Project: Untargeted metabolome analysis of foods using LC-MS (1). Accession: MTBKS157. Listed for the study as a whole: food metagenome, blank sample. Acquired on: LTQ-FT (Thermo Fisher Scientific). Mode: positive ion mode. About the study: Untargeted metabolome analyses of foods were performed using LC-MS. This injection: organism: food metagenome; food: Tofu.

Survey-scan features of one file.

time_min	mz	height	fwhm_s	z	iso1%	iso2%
63.67	1002.538	3.0e4	15	1	32	-
63.74	957.459	3.3e4	18	1	51	-
63.82	941.467	7.2e4	18	1	61	17
63.82	937.484	3.5e4	13	1	59	16
63.85	1073.557	1.0e5	18	1	58	18
63.93	853.462	3.4e4	15	1	41	-
63.93	331.102	3.1e4	11	-	-	-
63.93	721.418	2.6e4	15	1	49	-
63.93	703.408	2.2e4	15	1	39	-
64.00	631.815	3.1e4	15	2	57	-
64.03	1245.514	1.0e5	15	1	80	19
64.03	633.403	5.1e4	21	1	46	-
64.03	1254.114	5.0e4	15	2	152	-
64.03	783.423	4.4e4	17	1	37	-
64.03	1262.628	3.1e4	19	1	70	31
64.03	1093.559	3.0e4	17	2	122	-
64.03	765.446	2.9e4	19	1	39	-
64.03	439.358	2.9e4	17	1	28	-
64.03	958.544	2.4e4	17	-	-	-
64.07	331.103	7.6e4	16	1	19	-
64.07	504.173	6.6e4	19	1	20	-
64.07	651.413	6.2e4	19	1	45	-
64.07	615.392	3.2e4	21	1	42	-
64.07	1095.545	3.0e4	16	1	62	26
64.07	610.562	2.3e4	25	-	-	-
64.07	1179.580	2.2e4	15	2	106	-
64.10	1248.609	8.6e4	16	1	24	-
64.10	1113.556	7.0e4	19	1	66	18
64.10	690.579	3.5e4	11	-	-	-
64.10	1129.524	3.1e4	17	2	79	-
64.10	613.848	3.0e4	19	-	-	-
64.10	677.021	3.0e4	25	-	-	-
64.10	1103.066	2.6e4	12	1	23	-
64.10	1127.633	2.4e4	21	-	-	-
64.10	516.970	2.3e4	25	-	-	-
64.14	937.522	4.8e4	14	1	65	24
64.14	457.369	4.6e4	23	1	30	-
64.14	613.872	4.5e4	15	-	-	-
64.14	690.600	4.4e4	23	-	-	-
64.14	843.093	4.4e4	25	-	-	-
